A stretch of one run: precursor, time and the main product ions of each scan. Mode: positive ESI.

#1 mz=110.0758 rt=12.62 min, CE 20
82.0525	723
83.0608	999

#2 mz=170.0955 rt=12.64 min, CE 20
83.0603	200
95.0600	221
96.0684	999
97.0762	212
109.0764	337
124.0860	500
126.1025	220

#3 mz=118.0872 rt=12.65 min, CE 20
118.0858	999

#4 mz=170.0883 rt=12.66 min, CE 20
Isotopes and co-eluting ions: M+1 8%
81.0441	138
83.0605	161
95.0604	309
96.0682	999
97.0751	273
109.0762	470
124.0860	515
126.1015	246
170.0904	586

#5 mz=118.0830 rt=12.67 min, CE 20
118.0853	999

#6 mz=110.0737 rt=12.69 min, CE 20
82.0523	999
83.0597	610

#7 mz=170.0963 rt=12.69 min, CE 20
96.0687	999
109.0755	611
124.0863	724

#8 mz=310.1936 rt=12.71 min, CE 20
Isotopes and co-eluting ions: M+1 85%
295.1696	999
296.1726	201

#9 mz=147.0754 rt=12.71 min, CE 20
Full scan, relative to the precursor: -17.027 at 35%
84.0448	999

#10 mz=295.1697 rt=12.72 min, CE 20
295.1699	999

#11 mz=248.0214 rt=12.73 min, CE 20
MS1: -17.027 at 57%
88.0762	241
116.0009	443
133.0268	921
246.2070	999

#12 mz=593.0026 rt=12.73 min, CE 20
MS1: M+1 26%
133.0260	519
230.9940	270
248.0208	999
363.0168	399

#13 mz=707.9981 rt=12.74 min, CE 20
133.0265	546
248.0200	748
363.0185	892
478.0114	999

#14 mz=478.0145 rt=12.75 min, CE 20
133.0269	999
248.0209	896

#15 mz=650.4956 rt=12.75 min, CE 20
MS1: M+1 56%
133.0264	999
248.0199	991
478.0117	729

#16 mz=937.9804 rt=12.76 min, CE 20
478.0127	486
593.0026	999
708.0003	907

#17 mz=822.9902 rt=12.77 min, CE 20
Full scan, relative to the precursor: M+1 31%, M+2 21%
248.0198	647
363.0152	643
478.0070	865
593.0078	999

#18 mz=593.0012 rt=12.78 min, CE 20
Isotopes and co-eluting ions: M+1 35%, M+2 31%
133.0269	631
230.9940	235
248.0206	999
363.0141	619
478.0155	154
593.0044	154

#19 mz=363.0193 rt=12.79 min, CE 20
133.0260	999

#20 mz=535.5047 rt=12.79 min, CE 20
133.0254	999

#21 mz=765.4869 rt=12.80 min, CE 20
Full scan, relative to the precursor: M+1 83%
133.0271	684
535.5028	921
593.0024	999

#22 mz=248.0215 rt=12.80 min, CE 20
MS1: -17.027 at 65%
116.0009	590
133.0268	999
246.2063	643

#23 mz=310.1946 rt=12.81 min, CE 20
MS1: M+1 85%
223.1121	91
295.1696	999
296.1725	211
297.1815	48

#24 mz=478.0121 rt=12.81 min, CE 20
133.0254	999
248.0220	599

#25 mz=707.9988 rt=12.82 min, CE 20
133.0268	414
230.9974	300
248.0213	665
363.0173	999
478.0113	867

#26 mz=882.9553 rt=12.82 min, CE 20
156.0765	999

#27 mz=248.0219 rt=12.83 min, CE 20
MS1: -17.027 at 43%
70.0655	210
88.0753	197
116.0006	474
133.0266	999
246.2050	862

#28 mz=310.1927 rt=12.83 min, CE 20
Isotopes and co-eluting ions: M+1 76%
223.1115	42
295.1699	999
296.1729	187

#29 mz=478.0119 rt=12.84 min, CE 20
133.0272	951
248.0188	999

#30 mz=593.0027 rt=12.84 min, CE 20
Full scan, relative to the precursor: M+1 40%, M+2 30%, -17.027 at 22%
133.0271	347
230.9924	336
248.0210	999
363.0165	605

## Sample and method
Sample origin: Homo sapiens
MS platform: Bruker Impact II QqTOF
Clinical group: compensated NAFLD-related cirrhosis
Material: serum
Method: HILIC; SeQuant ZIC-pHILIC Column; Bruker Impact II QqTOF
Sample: chromatography: HILIC; SeQuant ZIC-pHILIC Column
Data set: Cirrhosis-related metabolomics study
Accession: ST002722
